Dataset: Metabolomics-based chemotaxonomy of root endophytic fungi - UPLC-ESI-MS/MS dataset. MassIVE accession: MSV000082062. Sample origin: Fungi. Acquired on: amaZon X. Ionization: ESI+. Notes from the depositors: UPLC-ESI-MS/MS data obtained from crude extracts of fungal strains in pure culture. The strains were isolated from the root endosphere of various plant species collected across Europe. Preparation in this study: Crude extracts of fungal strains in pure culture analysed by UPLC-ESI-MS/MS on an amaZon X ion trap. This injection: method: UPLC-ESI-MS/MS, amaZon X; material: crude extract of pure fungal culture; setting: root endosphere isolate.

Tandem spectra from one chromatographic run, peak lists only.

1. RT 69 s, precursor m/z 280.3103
mz: 180.0068 182.0276 153.0213 181.0325 148.0110 252.1100 119.9886
norm. int.: 1000 115 106 103 44 38 37

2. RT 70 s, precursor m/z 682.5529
mz: 210.1319 555.2339 228.0792 455.2634 200.0859 618.1860 328.1925 619.2443 454.1567 654.3325 665.6087 654.0985 211.0294 635.4911
norm. int.: 1000 545 476 400 203 194 178 123 107 104 101 98 93 90

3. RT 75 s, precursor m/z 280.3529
mz: 180.0298 153.0236 182.0596 181.0352 263.1733 148.0196 252.1110 248.0971 120.0292 249.0631 230.0736
norm. int.: 1000 141 105 68 50 48 44 40 35 31 30

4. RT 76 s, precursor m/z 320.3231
mz: 290.0554 161.9598 190.0289 291.0571 180.9576 289.0415 165.0079 301.9171 303.1660 276.8384 163.1153 236.0218 145.0426 275.9280
norm. int.: 1000 240 164 128 101 99 78 73 48 46 43 38 33 32

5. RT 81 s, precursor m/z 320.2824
mz: 290.0640 291.0836 161.9524 272.0397 180.9761 190.1364 153.0217 274.8171 276.0842 251.0655 297.8659
norm. int.: 1000 219 128 108 52 44 41 36 35 34 33

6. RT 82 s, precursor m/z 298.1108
mz: 280.0475 180.0037 279.1229 281.0572
norm. int.: 1000 583 63 55

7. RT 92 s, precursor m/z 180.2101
mz: 158.9197 136.9595 151.0529 119.9900 153.0219 159.8855
norm. int.: 1000 523 399 363 342 234

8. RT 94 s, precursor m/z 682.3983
mz: 210.1051 555.2415 228.1368 664.4072 619.2158 618.1509 584.1469 455.1441 638.5222 642.9312 680.5533 584.7166 606.3506 617.5878
norm. int.: 1000 454 292 278 238 192 148 146 143 138 134 130 114 111

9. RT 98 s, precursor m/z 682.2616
mz: 210.1872 555.2815 228.0414 618.1595 556.2360 211.1730 639.6658 622.4610 664.1912 647.9039 338.0491 634.7068 636.6050 598.5950
norm. int.: 1000 518 303 291 284 271 188 149 148 148 141 140 127 110

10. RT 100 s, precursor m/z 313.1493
mz: 256.1110 133.1094 255.9276 123.1350 253.0864 284.0019 239.1477 257.2085 267.1681 253.8973 277.0452 223.8375 199.9458 171.0216
norm. int.: 1000 900 855 575 562 560 554 505 466 460 459 457 449 441

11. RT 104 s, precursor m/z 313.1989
mz: 257.1811 199.9312 255.9615 297.0583 155.9476 164.8969 203.1156 201.0546 294.0139 209.0839 277.2090 258.0286 233.0225 276.9734
norm. int.: 1000 911 789 665 583 320 313 277 260 256 247 239 232 230

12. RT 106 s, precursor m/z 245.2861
mz: 217.1264 120.0016 199.0811 189.0843 120.9029 200.0070 186.1781 181.0529 121.0844 128.9907 225.1084 116.1131 117.0842 131.0498
norm. int.: 1000 831 274 200 200 195 175 137 132 132 122 113 112 112

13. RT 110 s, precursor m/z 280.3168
mz: 180.0309 153.0275 182.0374 181.0470 148.0144 263.1700 261.1438 249.0837
norm. int.: 1000 109 107 99 45 41 39 33

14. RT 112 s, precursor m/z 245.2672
mz: 120.0065 137.9306 216.9171 227.0991 217.1067 172.0845 200.1081 226.2814 220.8342 175.0216 209.0844 144.0532 178.9595 182.8965
norm. int.: 1000 636 509 389 296 256 242 219 197 173 172 151 137 123

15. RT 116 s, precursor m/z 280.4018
mz: 179.9975 182.0107 181.0158 152.9921 148.0032 263.1268 230.1165 252.0700
norm. int.: 1000 132 107 82 53 43 43 41

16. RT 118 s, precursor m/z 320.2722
mz: 290.1210 161.9138 189.9386 291.0529 272.0605 288.8419 301.0661 278.8656 180.9327 160.8428 191.9089 165.9281
norm. int.: 1000 214 135 122 114 92 89 53 49 45 33 31

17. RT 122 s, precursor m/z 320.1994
mz: 290.0600 161.9719 291.0148 180.9844 301.9771 190.0354 273.0521 301.0212 297.1156 304.2311 272.0533 297.8540 219.2094 277.0843
norm. int.: 1000 321 140 84 78 78 69 63 61 52 50 45 45 41

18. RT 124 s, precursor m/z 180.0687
mz: 159.9210 123.0843 166.1468 119.9585 152.9906 162.0176
norm. int.: 1000 502 422 287 240 109

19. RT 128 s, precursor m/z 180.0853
mz: 121.0532 148.0531 159.9911 152.9277 120.1341 173.9665
norm. int.: 1000 984 437 360 266 127

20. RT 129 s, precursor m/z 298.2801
mz: 280.0690 180.0193 281.0512 180.9791 279.1115 153.0512 182.0451
norm. int.: 1000 461 114 92 73 61 47

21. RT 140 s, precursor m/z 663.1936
mz: 551.2242 607.2426 552.3031 495.2332 608.3137 496.0882 608.7225 475.1788 598.7427 549.1453 628.0923 607.4517 551.6111 496.2453
norm. int.: 1000 426 245 229 151 107 93 63 62 60 57 53 52 49

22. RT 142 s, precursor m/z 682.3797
mz: 210.1360 427.3023 618.0950 228.0893 589.3353 582.9595 605.7896 433.8591 490.0542 555.2146 234.9592 619.2974 663.5076 635.8505
norm. int.: 1000 462 386 378 271 268 228 225 222 222 218 214 203 197

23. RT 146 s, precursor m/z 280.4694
mz: 180.0145 181.0638 181.9756 153.0219 147.9983 120.0446 263.1290 262.1568 249.0878
norm. int.: 1000 115 114 88 36 33 32 32 32

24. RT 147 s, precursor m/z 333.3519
mz: 271.0652 315.0931 112.1246 314.2581 272.0403 213.0497 178.0005 113.1004 226.1934 288.9850 316.0739 293.9905 210.1469 222.1465
norm. int.: 1000 451 372 228 125 118 53 53 53 51 42 39 36 35

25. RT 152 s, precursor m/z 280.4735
mz: 180.0324 153.0229 182.0155 181.0607 120.0397 230.0397 154.0025 263.1964
norm. int.: 1000 107 101 91 54 36 34 32

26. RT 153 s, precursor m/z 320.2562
mz: 290.0661 161.9349 291.0287 189.9201 151.1395 289.1600 181.0062 272.2316 259.0033 271.8907 162.9506 288.0202 244.1156 262.9957
norm. int.: 1000 210 135 121 83 66 64 61 56 48 39 39 36 33

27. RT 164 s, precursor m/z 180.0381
mz: 158.8968 162.8656 150.0842 147.9906 161.0956 159.9896 152.8955 107.0490 120.1113
norm. int.: 1000 949 634 390 333 288 221 134 114

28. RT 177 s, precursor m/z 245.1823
mz: 120.0217 217.0782 241.8656 226.1050 127.0219 199.9907 107.0844 195.2406 227.9586 175.2094 201.9175 209.0838 233.0229 225.2404
norm. int.: 1000 226 222 190 157 121 105 104 81 79 71 66 60 59

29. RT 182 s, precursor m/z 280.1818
mz: 180.0105 147.0501 181.9743 148.0317 153.0074 262.0489 181.0220 154.0171 230.1157
norm. int.: 1000 180 107 104 79 59 48 43 31

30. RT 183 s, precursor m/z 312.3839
mz: 177.0159 145.0254 188.0102 295.1891 117.0483 178.0164 206.0843 133.0326 255.9581 146.0478 155.8682 293.1645 176.0007 188.9908
norm. int.: 1000 765 436 90 79 77 66 48 48 44 39 32 31 31
